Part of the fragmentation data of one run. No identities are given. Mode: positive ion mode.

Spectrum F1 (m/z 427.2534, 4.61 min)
strong (>30%): 427.251
medium (5-30%): 164.985 178.999 185.115 247.063
weak (<5%): 261.074 315.259 329.144 409.391 410.410

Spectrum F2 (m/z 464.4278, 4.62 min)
strong (>30%): 74.098 429.252 447.404 464.423
medium (5-30%): 88.113 181.001 249.054 417.326 419.330 423.322

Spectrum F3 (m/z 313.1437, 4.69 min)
strong (>30%): 91.054 149.023 205.086 313.146
medium (5-30%): 239.071

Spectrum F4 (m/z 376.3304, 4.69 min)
strong (>30%): 184.073 256.264
medium (5-30%): 86.096 124.999 257.264
weak (<5%): 312.291

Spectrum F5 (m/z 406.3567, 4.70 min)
strong (>30%): 406.357
medium (5-30%): 123.115
weak (<5%): 59.063 84.082 88.111 149.019 150.023 152.106 213.172 323.162

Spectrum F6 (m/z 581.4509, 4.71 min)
strong (>30%): 302.144 303.152 581.452
medium (5-30%): 59.064 191.162 301.133
weak (<5%): 71.064 191.125

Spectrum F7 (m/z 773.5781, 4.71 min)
strong (>30%): 773.580
medium (5-30%): 590.509 714.504

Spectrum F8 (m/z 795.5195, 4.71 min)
strong (>30%): 311.258 387.290 517.472 795.524
medium (5-30%): 737.506 777.505
weak (<5%): 361.275 623.498 708.530 777.598

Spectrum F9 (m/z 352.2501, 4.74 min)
strong (>30%): 74.098 352.252
medium (5-30%): 59.063 279.090 310.183 335.289
weak (<5%): 267.272 270.290 334.198

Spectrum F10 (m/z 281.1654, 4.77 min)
strong (>30%): 149.023 150.026 151.027
medium (5-30%): 123.034 207.090 281.167
weak (<5%): 206.087

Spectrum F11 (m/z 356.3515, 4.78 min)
strong (>30%): 338.342 356.353
medium (5-30%): 283.259 322.321 339.344
weak (<5%): 100.075 100.113 321.310

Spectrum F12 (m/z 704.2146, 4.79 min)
strong (>30%): 184.072 704.216
medium (5-30%): 355.071 357.070 371.102 372.104 373.096 431.081 447.122 669.186

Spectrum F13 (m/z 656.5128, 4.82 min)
strong (>30%): 467.376 656.510
medium (5-30%): 266.175 383.246 639.515
weak (<5%): 509.437 517.480 549.273 621.417 639.416

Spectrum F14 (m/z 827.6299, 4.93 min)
strong (>30%): 827.628
medium (5-30%): 644.559 768.557
weak (<5%): 184.073 256.263 325.275 387.292 388.292 809.580 810.531

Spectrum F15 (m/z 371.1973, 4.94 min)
strong (>30%): 59.063 129.056 371.197
medium (5-30%): 101.064 111.045 241.176 259.203 268.980 336.314 354.368

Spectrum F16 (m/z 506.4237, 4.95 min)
strong (>30%): 88.113 506.423
medium (5-30%): 433.391
weak (<5%): 116.145 123.115 259.158 367.361 433.257 446.394 488.408

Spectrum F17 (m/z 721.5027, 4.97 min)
strong (>30%): 311.258 313.275 721.509
medium (5-30%): 536.479
weak (<5%): 339.285 535.490 549.492 661.458 703.500

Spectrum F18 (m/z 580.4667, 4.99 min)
strong (>30%): 301.141 302.145 580.469
medium (5-30%): 59.062
weak (<5%): 545.490

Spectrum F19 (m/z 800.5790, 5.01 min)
strong (>30%): 800.574
medium (5-30%): 184.073 325.274 361.275 641.513 765.516 782.542 783.517
weak (<5%): 391.288 392.293

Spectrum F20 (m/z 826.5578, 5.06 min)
strong (>30%): 325.274 387.290 549.486 809.531
medium (5-30%): 184.074 641.516 791.522 808.579
weak (<5%): 351.290 361.273

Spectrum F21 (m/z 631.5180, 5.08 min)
strong (>30%): 376.259 631.515
medium (5-30%): 352.360 353.356 358.250 468.389 512.417 614.474 614.495
weak (<5%): 302.186

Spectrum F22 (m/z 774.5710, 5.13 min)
strong (>30%): 716.524 774.565
medium (5-30%): 184.072

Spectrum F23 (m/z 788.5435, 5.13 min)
strong (>30%): 313.274 361.274 771.523 788.537
medium (5-30%): 311.262 599.503 603.531 753.510
weak (<5%): 184.071 363.293

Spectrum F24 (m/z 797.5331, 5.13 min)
strong (>30%): 797.541
medium (5-30%): 311.258 313.271 339.290 361.277 387.287 389.304 519.491 612.509
weak (<5%): 518.471

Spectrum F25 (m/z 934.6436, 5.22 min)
strong (>30%): 934.642
medium (5-30%): 527.304 581.238 637.300 693.362 731.417 749.428 805.488
weak (<5%): 471.238 675.355

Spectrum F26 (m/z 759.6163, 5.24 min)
strong (>30%): 701.555
medium (5-30%): 184.074 574.496 759.612

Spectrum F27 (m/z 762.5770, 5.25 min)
strong (>30%): 704.524
medium (5-30%): 184.073 762.578

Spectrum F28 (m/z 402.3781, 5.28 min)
strong (>30%): 367.336 385.346
medium (5-30%): 129.054 161.133 203.177 215.179 267.161 293.183 372.237 402.380

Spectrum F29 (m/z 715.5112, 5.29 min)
strong (>30%): 704.525
medium (5-30%): 184.073 543.437 667.435 698.461 705.524 715.509

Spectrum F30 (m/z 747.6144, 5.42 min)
strong (>30%): 575.503 689.558
medium (5-30%): 184.074 730.538 747.606

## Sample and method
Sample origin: Mus musculus
Sample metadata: material: macrophages; treatment: adipocyte conditioned medium, BSA; genotype: RAGE knockout; method: QTOF positive mode
Title: Metabolomics Workbench ST000684 - GNPS - Effect of fatty acids on macrophage (wild type versus knockout) lipid levels
Repository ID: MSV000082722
